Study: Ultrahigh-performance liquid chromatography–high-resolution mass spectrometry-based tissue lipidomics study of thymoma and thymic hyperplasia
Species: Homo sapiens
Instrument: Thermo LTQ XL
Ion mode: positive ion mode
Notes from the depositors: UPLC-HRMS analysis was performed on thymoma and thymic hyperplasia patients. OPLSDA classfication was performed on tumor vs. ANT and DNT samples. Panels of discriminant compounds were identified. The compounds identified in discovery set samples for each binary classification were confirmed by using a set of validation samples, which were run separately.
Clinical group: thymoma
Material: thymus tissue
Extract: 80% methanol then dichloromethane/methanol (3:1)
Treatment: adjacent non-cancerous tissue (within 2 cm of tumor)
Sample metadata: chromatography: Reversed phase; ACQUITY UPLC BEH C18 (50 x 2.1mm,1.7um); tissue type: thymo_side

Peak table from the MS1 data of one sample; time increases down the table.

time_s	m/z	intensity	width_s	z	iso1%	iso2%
898	931.775	1.5e4	15	-	-	-
898	928.756	1.2e4	16	1	63	-
898	781.672	3.9e3	7	-	-	-
898	726.621	3.9e3	74	-	-	-
898	830.701	3.5e3	14	-	-	-
898	123.091	3.0e3	15	-	-	-
898	686.617	2.9e3	22	-	-	-
899	103.111	6.5e4	53	-	-	-
899	744.669	5.0e4	7	1	37	8
899	716.637	3.0e4	7	1	42	-
899	844.675	1.3e4	9	1	49	20
899	432.236	3.6e3	65	-	-	-
899	812.673	3.4e3	14	-	-	-
899	721.591	3.3e3	6	-	-	-
899	700.258	3.1e3	8	-	-	-
900	870.691	5.5e3	9	1	56	-
900	992.845	3.7e3	11	-	-	-
900	125.070	3.2e3	42	-	-	-
901	803.698	2.2e4	6	1	59	8
901	818.659	6.8e3	7	1	70	-
901	121.119	4.6e3	15	-	-	-
901	802.303	4.2e3	9	-	-	-
902	630.615	2.1e4	10	1	47	-
902	721.713	4.2e3	4	-	-	-
902	566.548	3.3e3	50	-	-	-
902	894.691	3.0e3	9	-	-	-
903	974.747	2.9e4	7	1	62	22
903	652.658	2.3e4	7	1	40	-
903	941.796	1.8e4	35	-	-	-
903	670.608	9.8e3	5	1	44	-
903	815.621	7.9e3	6	1	64	-
904	912.761	1.5e4	39	1	70	-
904	953.646	7.3e3	9	1	46	-
904	198.705	5.3e3	10	-	-	-
904	903.743	5.3e3	19	-	-	-
905	885.660	3.9e4	7	1	53	11
905	837.678	2.8e4	7	1	52	11
905	886.746	1.3e4	35	-	-	-
905	816.729	1.1e4	7	-	-	-
905	800.301	7.6e3	13	1	56	-
905	203.927	6.1e3	7	-	-	-
905	827.673	5.4e3	5	2	90	-
905	429.169	3.7e3	6	-	-	-
905	816.803	3.6e3	5	-	-	-
905	610.538	3.6e3	43	-	-	-
905	204.178	3.3e3	5	-	-	-
905	965.627	3.2e3	6	-	-	-
906	828.688	2.6e4	6	1	40	-
906	604.600	8.8e3	8	1	52	-
906	776.265	6.3e3	11	-	-	-
906	701.569	6.1e3	33	1	45	-
906	1019.638	4.6e3	8	1	79	-
906	797.688	4.3e3	5	-	-	-
906	624.234	3.3e3	60	-	-	-
906	644.593	3.2e3	4	-	-	-
907	482.952	6.6e4	6	2	49	-
907	708.611	4.9e4	6	1	40	-
907	682.596	4.5e4	6	1	35	-
907	815.650	1.1e4	7	-	-	-
907	815.634	8.1e3	8	1	62	-
907	815.781	7.4e3	8	-	-	-
907	608.631	5.4e3	7	-	-	-
907	312.016	4.7e3	131	-	-	-
907	805.808	3.5e3	6	-	-	-
908	762.658	4.9e4	8	1	44	9
908	940.793	2.7e4	36	-	-	-
908	734.626	2.5e4	8	1	61	-
908	196.828	1.0e4	17	-	-	-
908	643.632	9.1e3	63	-	-	-
908	273.493	7.1e3	56	-	-	-
908	964.893	6.7e3	6	1	55	-
908	692.652	5.1e3	10	-	-	-
908	861.734	4.0e3	38	-	-	-
908	236.112	3.6e3	55	-	-	-
908	218.211	3.1e3	31	-	-	-
908	260.221	3.0e3	9	-	-	-
909	598.574	2.0e4	52	1	42	-
909	828.643	7.2e3	7	1	44	-
909	892.757	3.3e3	6	-	-	-
910	788.673	1.8e4	14	1	43	-
910	922.766	5.8e3	13	-	-	-
911	802.629	1.6e4	7	1	47	-
911	860.730	6.3e3	38	-	-	-
911	838.707	5.3e3	7	-	-	-
911	569.567	3.7e3	65	-	-	-
911	488.392	3.7e3	9	-	-	-
911	833.236	2.9e3	25	-	-	-
912	906.257	7.0e4	6	1	75	48
912	938.777	1.0e4	15	-	-	-
912	934.286	9.2e3	5	1	84	50
912	746.626	8.3e3	28	1	54	-
912	662.641	6.9e3	14	1	47	-
912	684.646	5.2e3	10	-	-	-
912	125.070	3.6e3	27	-	-	-
912	936.809	3.6e3	10	-	-	-
912	924.784	3.4e3	21	-	-	-
913	822.714	9.0e3	14	1	58	-
913	857.751	4.7e3	7	1	70	-
913	852.725	3.7e3	34	-	-	-
914	620.632	3.0e4	6	1	37	-
914	637.658	1.6e4	6	1	29	-
914	794.683	1.1e4	24	1	53	-
914	950.798	8.1e3	16	1	77	-
914	878.740	5.8e3	15	-	-	-
914	834.675	5.0e3	6	-	-	-
915	560.574	2.2e4	5	1	27	-
915	665.689	9.1e3	6	1	55	-
915	796.700	7.7e3	16	-	-	-
915	976.812	5.8e3	16	1	74	-
915	663.673	5.7e3	7	1	34	-
915	318.942	5.6e3	95	-	-	-
915	240.268	3.0e3	5	-	-	-
915	429.183	3.0e3	11	-	-	-
916	100.111	1.5e4	64	-	-	-
916	786.656	1.1e4	16	-	-	-
916	134.986	8.8e3	64	-	-	-
916	536.574	8.6e3	7	1	41	-
916	923.769	3.1e3	16	-	-	-
917	760.642	2.1e4	24	1	47	-
917	586.588	4.3e3	6	-	-	-
917	666.682	3.3e3	7	-	-	-
917	769.671	3.3e3	40	-	-	-
917	566.549	3.1e3	23	-	-	-
918	904.757	3.1e4	12	1	55	-
918	596.595	3.1e4	62	1	34	-
918	814.687	1.1e4	16	-	-	-
918	625.629	9.6e3	38	1	25	-
918	750.657	6.6e3	15	1	54	-
918	832.697	4.9e3	11	1	58	-
918	909.711	3.8e3	8	1	46	-
918	275.277	3.3e3	53	-	-	-
918	879.742	3.2e3	24	-	-	-
919	958.804	5.2e4	10	1	55	-
919	930.772	3.0e4	12	1	57	-
919	862.746	1.2e4	33	1	60	-
919	715.584	9.9e3	29	-	-	-
919	831.699	4.9e3	7	-	-	-
919	586.539	4.5e3	50	-	-	-
919	856.712	4.3e3	9	-	-	-
919	722.626	3.6e3	17	1	62	-
921	840.705	1.0e4	11	-	-	-
921	887.749	7.9e3	39	-	-	-
921	137.045	7.6e3	114	-	-	-
921	668.652	6.8e3	15	1	43	-
921	966.808	4.8e3	20	-	-	-
921	626.569	3.6e3	29	-	-	-
922	829.713	5.4e4	8	1	36	9
922	681.684	1.2e4	6	1	50	-
922	696.611	5.2e3	16	-	-	-
923	804.681	5.6e3	7	-	-	-
923	121.119	4.7e3	22	-	-	-
923	112.050	2.9e3	41	-	-	-
924	942.809	6.1e4	12	1	59	-
924	914.778	6.0e4	15	1	48	-
924	888.762	4.5e4	16	1	50	-
924	917.797	4.0e4	32	1	26	-
924	607.561	7.5e3	9	1	43	-
924	198.708	5.2e3	7	-	-	-
924	732.828	4.7e3	9	1	69	-
924	694.631	4.1e3	13	-	-	-
924	228.149	3.9e3	38	-	-	-
924	837.734	3.6e3	52	-	-	-
925	814.707	8.0e3	4	-	-	-
925	663.530	5.0e3	7	-	-	-
925	716.588	4.9e3	31	-	-	-
925	829.516	4.1e3	8	-	-	-
925	763.524	3.5e3	7	-	-	-
925	810.715	3.3e3	66	1	66	-
925	893.716	3.3e3	21	-	-	-
925	111.054	2.9e3	30	-	-	-
926	647.556	2.6e4	7	1	42	-
926	695.537	1.5e4	6	1	34	-
926	628.599	6.3e3	14	1	43	-
926	666.636	5.9e3	7	1	40	-
926	664.657	5.1e3	8	-	-	-
926	782.683	3.9e3	35	-	-	-
926	429.206	3.6e3	17	-	-	-
926	838.690	3.5e3	17	-	-	-
926	196.154	3.5e3	88	-	-	-
926	775.660	3.5e3	20	-	-	-
926	902.777	3.3e3	45	-	-	-
926	969.828	3.2e3	34	-	-	-
926	172.152	3.1e3	62	-	-	-
926	438.347	3.0e3	21	-	-	-
926	660.664	2.9e3	6	-	-	-
927	684.612	5.1e4	11	1	37	-
927	729.599	4.1e3	29	1	49	-
927	198.716	3.7e3	14	-	-	-
927	698.662	3.1e3	7	-	-	-
928	712.643	6.3e4	9	1	37	8
928	608.631	5.0e3	8	-	-	-
928	294.981	4.8e3	21	-	-	-
928	826.710	4.4e3	7	1	72	-
929	609.635	3.3e3	5	-	-	-
929	602.585	3.1e3	14	-	-	-
930	679.705	3.4e4	5	1	31	8
930	874.320	1.9e4	7	1	71	60
930	196.830	7.6e3	16	-	-	-
930	808.699	5.1e3	18	-	-	-
930	794.839	3.8e3	22	-	-	-
930	124.038	3.8e3	52	-	-	-
931	833.840	1.1e4	7	1	53	-
931	846.690	6.8e3	6	1	47	-
931	872.706	6.2e3	12	1	65	-
931	686.617	3.5e3	15	-	-	-
931	146.173	3.1e3	76	-	-	-
932	710.627	5.1e4	8	1	36	-
932	918.750	1.3e4	7	1	49	25
932	890.720	1.1e4	7	1	55	-
932	774.656	5.7e3	23	-	-	-
932	638.642	3.7e3	12	-	-	-
933	676.657	5.1e3	8	1	56	-
935	981.275	1.5e4	6	1	60	33
935	980.273	1.4e4	6	-	-	-
935	648.662	3.2e3	11	-	-	-
935	636.663	3.1e3	9	-	-	-
935	877.765	3.1e3	26	-	-	-
936	695.700	4.5e4	5	1	36	7
936	762.658	4.3e4	14	1	47	-
936	844.730	1.7e4	12	1	20	-
936	699.593	1.7e4	11	-	-	-
936	632.631	5.8e3	8	1	53	-
936	698.627	5.4e3	17	-	-	-
936	848.730	3.4e3	37	-	-	-
936	672.624	3.2e3	5	-	-	-
937	788.674	5.2e4	12	1	44	-
937	560.574	1.0e4	7	1	34	-
937	834.715	6.6e3	13	1	61	-
937	665.689	6.1e3	13	-	-	-
937	272.937	6.0e3	31	-	-	-
938	744.650	2.0e4	11	1	49	13
938	880.757	5.0e3	18	1	64	-
938	797.702	3.6e3	19	-	-	-
940	934.804	5.5e4	8	1	56	14
940	906.773	3.2e4	8	1	49	22
940	960.819	3.1e4	10	1	74	21
940	830.660	8.1e3	7	1	52	-
940	700.596	6.7e3	11	-	-	-
940	824.731	5.8e3	17	1	55	-
940	198.719	3.2e3	11	-	-	-
941	324.216	6.8e4	78	-	-	-
941	123.055	4.3e4	361	-	-	-
941	946.829	6.1e3	15	-	-	-
941	850.746	5.7e3	34	-	-	-
941	743.616	5.0e3	15	-	-	-
941	464.371	4.4e3	91	-	-	-
941	895.732	4.0e3	17	1	57	-
941	352.247	3.2e3	78	-	-	-
941	699.630	2.9e3	20	-	-	-
941	921.816	2.9e3	12	-	-	-
942	814.690	7.4e4	6	1	61	-
942	116.143	5.5e4	140	-	-	-
942	724.642	1.2e4	13	1	43	-
942	864.704	4.9e3	6	1	55	-
942	832.699	3.4e3	11	-	-	-
942	124.039	3.4e3	60	-	-	-
942	894.797	2.9e3	10	-	-	-
943	171.149	4.3e4	380	-	-	-
943	864.762	1.3e4	36	1	53	-
943	136.061	6.7e3	102	-	-	-
943	970.839	3.4e3	26	-	-	-
943	904.792	3.1e3	54	-	-	-
943	794.844	2.9e3	11	-	-	-
943	180.080	2.9e3	34	-	-	-
944	890.778	5.5e4	18	1	52	-
944	944.825	5.2e4	12	1	54	-
944	916.736	5.6e3	9	1	71	-
944	680.689	4.5e3	7	-	-	-
945	588.605	6.8e3	6	1	36	-
945	760.859	5.2e3	12	1	48	-
945	945.770	4.3e3	7	-	-	-
946	778.689	2.3e4	14	1	62	12
946	968.825	4.0e3	29	-	-	-
947	868.736	4.3e4	11	1	53	16
947	840.705	2.9e4	13	1	54	-
947	750.658	1.9e4	12	1	47	-
947	652.658	7.0e3	9	1	42	-
947	121.119	4.1e3	19	-	-	-
947	640.622	3.1e3	19	-	-	-
947	180.101	3.0e3	18	-	-	-
948	828.688	3.4e3	20	-	-	-
948	176.106	3.2e3	39	-	-	-
949	866.721	4.5e4	9	1	50	-
949	838.746	4.4e3	58	1	59	-
950	664.657	6.2e3	9	1	53	-
950	158.963	4.9e3	58	-	-	-
950	696.683	3.1e3	31	-	-	-
950	704.687	3.0e3	5	-	-	-
950	851.749	2.9e3	37	-	-	-
951	948.339	2.9e4	7	1	85	58
951	102.309	1.5e4	4	-	-	-
951	102.258	1.4e4	5	-	-	-
951	102.369	1.0e4	5	-	-	-
951	102.480	7.4e3	4	-	-	-
951	102.421	7.1e3	4	-	-	-
951	897.691	6.0e3	6	1	53	-
951	913.663	4.1e3	6	-	-	-
951	845.802	4.0e3	12	1	53	-
952	970.782	9.1e3	6	1	74	-
952	942.751	8.1e3	6	1	50	-
952	802.688	8.0e3	20	1	73	-
952	698.663	4.1e3	6	-	-	-
952	876.762	3.8e3	45	-	-	-
952	694.667	3.3e3	6	-	-	-
952	1179.826	3.1e3	16	1	73	-
952	429.226	3.0e3	11	-	-	-
953	830.721	7.7e3	11	-	-	-
953	1054.291	7.4e3	6	-	-	-
953	866.778	6.7e3	19	-	-	-
953	882.735	4.0e3	12	1	50	-
953	800.746	2.9e3	12	1	53	-
954	712.644	6.7e4	7	1	31	6
954	892.793	2.4e4	32	1	68	-
954	946.839	1.7e4	15	1	63	-
954	1056.292	6.4e3	7	1	53	-
954	696.647	4.3e3	18	1	41	-
954	897.755	2.9e3	15	-	-	-
955	920.824	2.7e4	17	1	64	-
955	776.674	9.8e3	16	1	62	-
955	861.871	8.1e3	6	1	62	-
955	743.619	6.8e3	13	1	51	-
955	836.730	6.7e3	53	-	-	-
955	878.777	4.8e3	36	1	53	-
955	842.701	3.2e3	18	-	-	-
955	937.820	3.2e3	30	-	-	-
955	636.664	2.9e3	7	-	-	-
957	604.600	3.8e3	25	-	-	-
958	769.628	7.0e3	9	1	55	-
958	962.834	4.8e3	14	1	68	-
958	785.602	2.9e3	5	-	-	-
959	325.219	1.0e4	75	-	-	-
959	854.722	3.3e3	10	-	-	-
960	847.744	6.4e3	7	-	-	-
960	429.237	3.6e3	4	-	-	-
960	250.971	3.2e3	40	-	-	-
960	131.117	2.9e3	54	-	-	-
961	821.659	1.1e4	7	1	59	-
961	868.717	3.6e3	12	-	-	-
961	882.753	3.1e3	10	1	68	-
962	918.752	5.3e4	6	1	55	-
962	946.783	4.4e4	7	1	60	20
962	114.065	1.1e4	120	-	-	-
962	755.691	5.9e3	4	-	-	-
962	795.644	5.7e3	11	1	45	-
962	727.661	5.2e3	21	-	-	-
962	338.341	4.5e3	14	-	-	-
962	837.634	4.4e3	6	1	60	-
962	867.782	3.6e3	40	-	-	-
962	821.726	3.4e3	7	-	-	-
963	678.672	7.8e3	7	1	42	-
963	758.634	3.0e3	27	-	-	-
964	863.650	6.2e3	6	1	39	-
965	847.676	8.5e3	7	1	57	-
965	144.065	5.2e3	32	-	-	-
965	588.605	4.4e3	6	-	-	-
966	726.658	1.3e4	16	-	-	-
966	757.630	4.1e3	32	-	-	-
966	180.080	3.6e3	18	-	-	-
966	429.246	3.3e3	5	-	-	-
967	752.674	4.2e4	15	1	51	5
967	908.746	1.4e4	6	1	75	22
967	873.692	1.3e4	9	1	61	-
967	922.820	7.9e3	12	1	72	-
967	889.664	6.0e3	9	-	-	-
967	740.709	3.6e3	6	-	-	-
968	880.716	2.1e4	6	1	56	-
968	198.709	5.5e3	19	-	-	-
968	941.797	4.1e3	8	-	-	-
968	1082.833	3.7e3	8	-	-	-
968	965.792	3.5e3	11	-	-	-
969	102.533	7.0e4	8	-	-	-
969	102.645	4.4e4	7	-	-	-
969	1022.358	2.8e4	8	1	75	80
969	899.706	2.7e4	7	1	68	19
969	116.070	2.4e4	415	-	-	-
969	915.680	1.4e4	8	1	62	20
969	950.814	1.1e4	9	1	79	-
969	102.756	9.8e3	4	-	-	-
969	196.829	8.8e3	16	-	-	-
969	896.739	6.2e3	7	-	-	-
969	808.736	4.2e3	7	-	-	-
969	782.710	4.0e3	16	-	-	-
970	944.767	3.6e4	7	1	60	-
970	972.797	2.2e4	7	1	75	29
970	110.483	6.0e3	5	-	-	-
970	821.804	5.1e3	7	-	-	-
970	912.760	4.1e3	10	1	51	-
970	890.669	3.1e3	12	-	-	-
970	776.747	3.0e3	7	-	-	-
971	922.835	7.2e3	12	1	79	-
971	1128.311	5.6e3	6	1	91	99
971	884.750	5.1e3	23	1	64	54
971	194.117	3.0e3	24	-	-	-
972	196.825	7.2e3	4	-	-	-
972	940.793	3.3e3	11	-	-	-
972	970.785	3.2e3	5	-	-	-
973	778.690	7.1e4	12	1	48	-
973	830.720	1.7e4	11	1	54	-
973	847.820	1.7e4	7	1	59	-
973	802.761	1.5e4	7	1	52	-
